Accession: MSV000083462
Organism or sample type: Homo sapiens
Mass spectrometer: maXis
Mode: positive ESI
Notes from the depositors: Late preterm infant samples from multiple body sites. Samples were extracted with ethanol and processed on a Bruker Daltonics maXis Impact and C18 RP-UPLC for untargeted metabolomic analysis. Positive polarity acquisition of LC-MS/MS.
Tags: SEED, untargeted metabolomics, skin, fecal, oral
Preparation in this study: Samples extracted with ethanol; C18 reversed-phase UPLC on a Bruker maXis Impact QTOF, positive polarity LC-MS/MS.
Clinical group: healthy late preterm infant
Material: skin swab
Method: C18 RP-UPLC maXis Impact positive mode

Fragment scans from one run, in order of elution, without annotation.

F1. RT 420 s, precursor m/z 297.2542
(170.133 11);
(169.129 100);
(155.150 26);
(153.134 8);
(135.121 17);
(121.106 8);
(109.106 24);
(95.089 34);
(93.074 11);
(81.074 18)

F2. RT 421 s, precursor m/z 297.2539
(279.245 8);
(170.131 10);
(169.129 100);
(155.148 26);
(135.122 17);
(109.105 20);
(107.090 11);
(95.089 28);
(93.073 8);
(81.074 20)

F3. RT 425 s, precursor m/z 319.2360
(319.235 100);
(317.206 8);
(150.069 9);
(149.065 14);
(91.056 5)

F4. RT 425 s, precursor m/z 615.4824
(320.240 18);
(319.236 100)

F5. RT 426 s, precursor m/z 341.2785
(341.279 100);
(339.226 2);
(164.086 2);
(163.081 32);
(109.105 1);
(106.040 3);
(105.037 35)

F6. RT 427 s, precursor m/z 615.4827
(320.239 19);
(319.235 100)

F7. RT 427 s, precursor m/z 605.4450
(605.446 100);
(603.396 8);
(603.235 1);
(602.886 3);
(602.382 4);
(602.230 3);
(365.148 3);
(319.237 2);
(133.090 2);
(89.063 2)

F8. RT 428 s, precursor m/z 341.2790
(341.279 100);
(277.103 3);
(273.111 2);
(251.090 3);
(207.067 4);
(164.083 2);
(163.081 43);
(105.037 44);
(105.013 3);
(95.087 2)

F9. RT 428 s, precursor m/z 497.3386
(497.337 100);
(495.345 17);
(494.830 11);
(494.329 17);
(319.146 2);
(251.090 2);
(241.224 20);
(177.118 4);
(133.090 8);
(89.063 5)

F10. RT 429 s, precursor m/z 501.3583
(501.358 100);
(499.345 5);
(498.841 3);
(498.340 6);
(497.836 2);
(485.368 3);
(319.148 3);
(247.214 3);
(133.091 1);
(121.068 1)

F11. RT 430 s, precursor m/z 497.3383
(497.338 100);
(495.337 9);
(494.831 15);
(494.329 16);
(319.148 3);
(241.225 8);
(177.118 3);
(144.081 2);
(133.091 8);
(89.063 4)

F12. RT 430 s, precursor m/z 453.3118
(453.309 100);
(451.305 15);
(450.802 30);
(450.299 49);
(428.288 4);
(275.120 9);
(251.088 5);
(241.226 10);
(133.091 11);
(89.064 10)

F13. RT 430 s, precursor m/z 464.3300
(461.315 32);
(433.208 26);
(375.216 24);
(371.223 64);
(353.214 71);
(337.177 24);
(318.223 40);
(177.118 52);
(133.090 100);
(89.063 48)

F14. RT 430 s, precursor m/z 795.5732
(795.573 100);
(793.557 4);
(133.090 1)

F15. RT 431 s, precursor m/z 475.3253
(475.323 47);
(473.362 100);
(472.815 11);
(472.314 13)

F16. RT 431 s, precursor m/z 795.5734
(795.573 100);
(793.555 2)

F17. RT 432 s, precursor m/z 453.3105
(453.310 100);
(451.312 13);
(450.803 33);
(450.302 57);
(277.105 6);
(275.120 11);
(177.118 6);
(133.090 12);
(89.063 8);
(85.105 4)

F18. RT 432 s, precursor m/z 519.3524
(519.351 71);
(517.390 100);
(516.843 8);
(516.342 10)

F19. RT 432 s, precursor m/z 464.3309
(461.308 23);
(377.221 15);
(333.202 20);
(318.719 22);
(318.216 36);
(289.171 18);
(177.116 40);
(133.091 100);
(89.063 72);
(85.104 35)

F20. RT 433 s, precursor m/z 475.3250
(475.323 46);
(473.362 100);
(472.816 10);
(472.315 16)

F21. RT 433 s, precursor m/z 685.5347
(683.460 54);
(682.465 8);
(271.273 6);
(221.145 14);
(177.118 48);
(134.091 9);
(133.091 100);
(99.119 10);
(89.063 39);
(85.105 11)

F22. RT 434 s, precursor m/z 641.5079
(639.430 69);
(459.296 9);
(221.150 7);
(177.118 48);
(134.095 6);
(133.090 100);
(127.151 7);
(117.095 7);
(89.064 43);
(85.104 10)

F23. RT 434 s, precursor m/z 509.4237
(507.347 100);
(362.245 6);
(340.229 5);
(333.198 4);
(327.209 6);
(177.118 16);
(133.090 42);
(89.063 26);
(85.105 12)

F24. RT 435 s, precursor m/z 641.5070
(639.431 37);
(459.298 6);
(221.146 9);
(177.118 42);
(134.095 7);
(133.090 100);
(117.094 5);
(99.121 5);
(89.063 43);
(85.105 8)

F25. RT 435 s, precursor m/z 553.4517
(551.375 79);
(384.259 5);
(371.239 5);
(221.145 5);
(177.117 36);
(134.096 6);
(133.090 100);
(89.063 50);
(85.105 14);
(71.090 9)

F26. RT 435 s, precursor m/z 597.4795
(595.403 49);
(384.256 5);
(362.245 6);
(221.146 9);
(177.118 41);
(133.090 100);
(117.095 5);
(89.063 47);
(85.104 10);
(71.089 6)

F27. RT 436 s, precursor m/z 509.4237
(507.346 100);
(362.244 15);
(340.231 9);
(333.201 9);
(177.119 27);
(133.090 96);
(111.119 8);
(89.063 79);
(85.106 16);
(71.089 14)

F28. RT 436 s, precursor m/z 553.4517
(551.374 43);
(371.240 9);
(221.147 7);
(177.118 37);
(133.090 100);
(117.094 7);
(113.136 7);
(89.063 48);
(85.104 18);
(71.090 7)

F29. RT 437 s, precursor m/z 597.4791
(595.402 18);
(415.268 7);
(221.145 10);
(177.118 42);
(134.094 7);
(133.090 100);
(127.152 5);
(113.136 7);
(89.063 51);
(85.105 13)

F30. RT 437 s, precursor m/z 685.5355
(683.456 9);
(271.272 9);
(221.144 11);
(183.217 8);
(177.118 56);
(134.094 8);
(133.090 100);
(127.151 8);
(89.064 39);
(85.105 10)

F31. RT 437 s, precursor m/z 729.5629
(727.484 7);
(315.301 8);
(221.147 16);
(183.215 8);
(177.118 58);
(134.093 8);
(133.090 100);
(113.137 9);
(89.063 42);
(85.105 11)

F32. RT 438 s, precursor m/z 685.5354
(683.464 7);
(221.146 10);
(177.118 45);
(134.095 8);
(133.090 100);
(117.094 8);
(113.137 7);
(89.063 57);
(87.047 7);
(85.105 14)

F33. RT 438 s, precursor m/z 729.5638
(315.300 8);
(221.147 12);
(183.217 11);
(177.119 47);
(134.095 8);
(133.091 100);
(127.151 7);
(117.094 11);
(89.064 40);
(85.105 8)

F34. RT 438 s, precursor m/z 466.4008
(463.319 12);
(333.201 14);
(318.219 12);
(283.185 25);
(239.156 10);
(177.119 35);
(133.090 100);
(89.064 98);
(85.105 29);
(71.088 13)

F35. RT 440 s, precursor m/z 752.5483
(752.550 37);
(751.546 100)

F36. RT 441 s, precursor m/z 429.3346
(429.335 100);
(406.776 1);
(406.276 1);
(277.109 1);
(274.187 1);
(251.091 2);
(207.062 1);
(133.090 2);
(89.064 2);
(73.033 1)

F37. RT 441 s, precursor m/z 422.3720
(274.190 10);
(239.157 36);
(195.127 15);
(177.118 24);
(151.101 14);
(133.090 100);
(127.152 8);
(89.064 71);
(85.105 29);
(71.089 20)

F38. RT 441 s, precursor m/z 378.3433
(195.128 31);
(177.118 9);
(151.103 22);
(139.059 6);
(133.091 63);
(90.067 7);
(89.063 100);
(85.105 42);
(72.093 6);
(71.089 17)

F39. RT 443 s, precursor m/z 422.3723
(333.203 11);
(274.193 15);
(239.159 28);
(195.130 14);
(177.120 25);
(134.091 10);
(133.091 100);
(89.063 92);
(85.105 37);
(71.090 21)

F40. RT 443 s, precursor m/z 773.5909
(773.584 7);
(271.273 8);
(221.146 11);
(183.218 20);
(177.118 48);
(175.102 8);
(134.095 8);
(133.091 100);
(127.153 9);
(89.064 41)

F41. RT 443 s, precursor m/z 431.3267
(429.335 100);
(428.790 18);
(428.288 23);
(89.063 5)

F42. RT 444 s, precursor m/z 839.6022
(839.602 100);
(839.398 1)

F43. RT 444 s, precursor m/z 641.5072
(337.116 9);
(325.212 15);
(183.217 11);
(177.118 38);
(134.094 7);
(133.090 100);
(117.095 8);
(113.137 10);
(89.063 56);
(85.105 11)

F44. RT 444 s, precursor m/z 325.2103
(325.209 100);
(295.077 4);
(277.108 3);
(269.146 11);
(251.050 3);
(207.022 6);
(205.022 4);
(181.006 4);
(149.056 2);
(147.122 2)

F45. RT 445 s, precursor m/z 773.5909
(739.464 10);
(315.302 10);
(271.273 10);
(221.146 14);
(183.217 24);
(177.119 51);
(134.092 10);
(133.090 100);
(117.095 10);
(89.064 45)

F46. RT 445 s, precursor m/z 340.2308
(340.230 100);
(318.218 17);
(277.104 17);
(251.089 28);
(233.077 19);
(207.061 21);
(183.084 10);
(163.079 18);
(163.034 11);
(105.037 19)

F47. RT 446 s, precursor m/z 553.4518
(371.242 9);
(340.230 10);
(183.217 10);
(177.118 39);
(134.092 9);
(133.090 100);
(127.152 8);
(89.063 69);
(85.105 15);
(71.090 8)

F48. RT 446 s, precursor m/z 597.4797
(415.272 6);
(384.261 6);
(318.219 7);
(221.146 6);
(183.217 12);
(177.118 38);
(134.094 7);
(133.090 100);
(89.063 57);
(85.105 10)

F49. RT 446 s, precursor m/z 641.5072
(428.287 7);
(340.230 6);
(325.211 10);
(221.147 9);
(183.217 15);
(177.118 36);
(134.093 7);
(133.090 100);
(89.063 49);
(85.105 9)

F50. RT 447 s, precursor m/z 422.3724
(237.061 5);
(199.007 16);
(181.999 4);
(180.996 100);
(162.985 33);
(153.000 44);
(134.988 10)

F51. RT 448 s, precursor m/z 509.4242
(327.216 12);
(296.705 22);
(296.204 71);
(274.190 9);
(177.118 40);
(133.090 100);
(113.137 8);
(89.063 72);
(85.106 13);
(71.089 9)

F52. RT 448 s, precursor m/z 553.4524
(371.242 9);
(340.732 12);
(340.231 35);
(183.217 15);
(177.119 38);
(134.094 10);
(133.091 100);
(117.094 7);
(89.063 67);
(85.105 13)

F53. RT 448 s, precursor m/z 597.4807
(384.761 14);
(384.260 32);
(221.146 7);
(183.217 11);
(177.118 39);
(133.090 100);
(127.152 6);
(117.095 7);
(89.063 56);
(85.105 13)

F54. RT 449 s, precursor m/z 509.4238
(327.214 11);
(296.704 11);
(296.204 30);
(274.188 10);
(183.219 10);
(177.118 36);
(133.091 100);
(89.063 82);
(85.105 18);
(71.089 9)

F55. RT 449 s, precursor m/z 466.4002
(283.186 15);
(252.176 25);
(239.158 9);
(180.996 23);
(177.119 26);
(161.071 7);
(133.091 100);
(89.063 82);
(85.106 17);
(71.090 6)

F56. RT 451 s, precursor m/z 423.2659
(237.060 4);
(199.007 15);
(181.999 4);
(180.996 100);
(162.984 35);
(153.000 51);
(134.989 12);
(133.090 5);
(89.063 6)

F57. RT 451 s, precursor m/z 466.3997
(283.186 17);
(252.173 11);
(199.006 9);
(180.996 21);
(177.118 33);
(134.093 10);
(133.090 97);
(89.063 100);
(85.105 15);
(71.089 10)

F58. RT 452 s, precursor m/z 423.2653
(237.059 4);
(199.006 15);
(180.995 100);
(162.984 32);
(152.999 46);
(134.988 12);
(133.090 6);
(89.063 6)

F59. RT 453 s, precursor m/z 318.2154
(318.216 100);
(296.200 12);
(277.105 20);
(251.088 31);
(233.077 21);
(227.110 11);
(207.060 29);
(161.071 13);
(150.068 11);
(149.064 17)

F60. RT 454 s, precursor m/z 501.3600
(501.361 100);
(499.377 3);
(485.363 1);
(459.320 1);
(444.354 1);
(443.350 5);
(319.147 1);
(275.120 1);
(274.187 1)

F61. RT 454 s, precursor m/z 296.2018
(296.201 100);
(277.104 29);
(251.087 47);
(233.077 25);
(207.059 42);
(205.097 24);
(183.084 37);
(181.043 19);
(163.034 29);
(161.069 23)

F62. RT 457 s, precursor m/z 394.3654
(377.339 15);
(230.155 14);
(207.022 13);
(195.127 100);
(177.115 20);
(151.102 36);
(133.090 64);
(107.074 20);
(89.063 87);
(85.104 16)

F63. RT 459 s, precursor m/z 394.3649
(391.764 21);
(377.335 12);
(251.089 10);
(230.158 12);
(195.128 90);
(177.120 16);
(151.100 45);
(133.090 100);
(107.074 12);
(89.063 63)

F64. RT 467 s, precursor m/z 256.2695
(256.269 100);
(116.111 7);
(114.094 5);
(102.094 12);
(88.078 15)

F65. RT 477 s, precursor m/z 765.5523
(765.554 100);
(763.537 2);
(763.447 1);
(762.518 3);
(452.282 2);
(451.278 8);
(450.319 10);
(449.315 28);
(337.116 4);
(133.090 2)

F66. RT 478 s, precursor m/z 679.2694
(677.499 100);
(366.149 14);
(365.145 60);
(338.115 5);
(337.113 36)

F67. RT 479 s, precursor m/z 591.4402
(589.443 64);
(429.383 5);
(413.380 4);
(412.375 32);
(411.372 100)

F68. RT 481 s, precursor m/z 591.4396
(589.443 100);
(412.376 13);
(411.372 31)

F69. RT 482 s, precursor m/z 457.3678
(457.362 100);
(455.363 89);
(440.370 5);
(439.370 11);
(438.354 4);
(437.349 14);
(422.359 11);
(421.357 31)

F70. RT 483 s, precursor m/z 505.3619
(505.363 100);
(503.390 9);
(503.354 5);
(502.390 24);
(485.349 1);
(377.211 1);
(337.169 2);
(199.101 1);
(156.079 1)

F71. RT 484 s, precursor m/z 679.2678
(677.497 57);
(366.149 31);
(365.145 100);
(338.118 8);
(337.112 52)

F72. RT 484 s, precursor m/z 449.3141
(449.314 100);
(447.307 3);
(410.358 2);
(93.072 2)

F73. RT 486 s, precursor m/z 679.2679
(677.497 68);
(366.148 25);
(365.145 100);
(338.117 10);
(337.112 55)

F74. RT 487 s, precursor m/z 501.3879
(501.388 100);
(499.377 3);
(498.358 1)

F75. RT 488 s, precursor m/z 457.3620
(457.361 100);
(455.361 15);
(440.373 1);
(439.368 2);
(437.351 3);
(422.355 1);
(421.356 4);
(149.134 1);
(149.064 1);
(135.120 1)

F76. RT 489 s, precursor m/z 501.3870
(501.388 100);
(499.374 3);
(499.304 1);
(498.285 3);
(442.223 1);
(315.191 1)

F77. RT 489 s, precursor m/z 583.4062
(583.403 100);
(581.392 4);
(580.403 2);
(558.034 2);
(337.112 2);
(267.164 4);
(187.143 2);
(177.115 3);
(133.088 3);
(117.094 2)

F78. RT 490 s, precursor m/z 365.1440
(365.146 100);
(243.104 4);
(105.037 4)

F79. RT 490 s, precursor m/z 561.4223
(559.425 76);
(559.392 100);
(558.385 7);
(337.112 8);
(261.153 7);
(215.133 7);
(117.093 5);
(108.087 6);
(87.047 7)

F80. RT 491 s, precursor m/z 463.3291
(463.330 91);
(461.335 100);
(460.324 5);
(293.145 5);
(163.154 5)

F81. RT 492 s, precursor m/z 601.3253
(601.326 100);
(599.426 11);
(545.262 14);
(527.251 16);
(501.269 5);
(499.254 9);
(471.185 8);
(315.104 36);
(259.039 13);
(179.072 12)

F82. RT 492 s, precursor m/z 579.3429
(319.065 16);
(264.005 8);
(263.001 100);
(244.990 24);
(237.057 9);
(235.005 32);
(219.011 9);
(199.003 9);
(180.993 43);
(162.983 8)

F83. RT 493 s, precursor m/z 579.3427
(319.065 13);
(264.004 9);
(263.000 100);
(244.990 16);
(235.004 34);
(219.010 9);
(216.994 8);
(199.005 9);
(180.993 43);
(162.982 7)

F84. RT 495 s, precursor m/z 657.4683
(657.471 100);
(655.449 9);
(654.950 2);
(654.473 2);
(638.320 2);
(637.319 3);
(601.323 3);
(581.255 3);
(525.199 2);
(339.121 2)

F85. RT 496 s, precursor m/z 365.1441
(365.142 100);
(321.089 5);
(243.101 5)

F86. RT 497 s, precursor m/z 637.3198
(637.320 36);
(582.259 32);
(581.256 100);
(525.192 32);
(394.097 6);
(393.096 40);
(337.112 6);
(337.031 24);
(325.205 8);
(147.121 7)

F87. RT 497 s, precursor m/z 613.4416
(613.441 100);
(611.407 7);
(610.430 3);
(610.386 2);
(609.912 2);
(337.110 2);
(317.181 2);
(133.091 2)

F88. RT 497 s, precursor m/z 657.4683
(657.469 100);
(655.463 12);
(654.446 4);
(638.328 3);
(582.262 3);
(581.249 7);
(349.192 2);
(338.115 3);
(284.275 2);
(283.271 2)

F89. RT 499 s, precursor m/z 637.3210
(637.321 49);
(635.417 13);
(634.484 11);
(582.262 37);
(581.256 100);
(525.189 34);
(393.096 30);
(337.111 22);
(337.029 22);
(325.203 22)

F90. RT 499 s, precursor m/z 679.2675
(677.484 9);
(676.483 29);
(675.483 10);
(366.146 22);
(365.144 100);
(338.115 8);
(337.112 37)

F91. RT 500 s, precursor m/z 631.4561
(631.453 100);
(629.470 11);
(628.461 2);
(337.115 1);
(335.224 1);
(284.272 1);
(215.133 1)

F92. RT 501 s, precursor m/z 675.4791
(675.481 77);
(673.498 24);
(672.955 6);
(672.484 10);
(672.455 8);
(581.256 6);
(366.150 13);
(365.143 100);
(337.112 42)

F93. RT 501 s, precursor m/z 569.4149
(569.414 100);
(567.400 8);
(566.405 2);
(545.374 2);
(284.274 5);
(283.266 4);
(143.034 4);
(115.076 2)

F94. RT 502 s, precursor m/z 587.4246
(587.425 100);
(585.442 12);
(584.433 1);
(411.376 1);
(261.145 1);
(233.092 1);
(117.091 2);
(115.079 1);
(108.089 1);
(87.047 1)

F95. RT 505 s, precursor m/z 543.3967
(543.396 100);
(541.419 22);
(540.366 5);
(337.112 3);
(215.127 2)

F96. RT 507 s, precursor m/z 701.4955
(701.496 100);
(699.478 4);
(699.408 1);
(698.496 2);
(698.431 1);
(365.144 3);
(337.105 1);
(321.226 1);
(311.289 2)

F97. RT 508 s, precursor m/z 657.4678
(657.468 100);
(655.459 3);
(654.457 1);
(654.376 1);
(339.119 1);
(338.116 1);
(337.105 1);
(311.288 1);
(310.291 2)

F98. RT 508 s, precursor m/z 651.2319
(338.114 23);
(337.110 100);
(309.284 10)

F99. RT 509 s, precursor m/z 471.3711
(471.374 100);
(469.367 10);
(451.327 4);
(363.180 6);
(251.052 10)

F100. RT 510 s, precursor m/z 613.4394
(613.440 100);
(611.919 12);
(611.417 20);
(610.438 1);
(459.278 1);
(337.108 1);
(331.177 1);
(317.182 1);
(275.119 1)
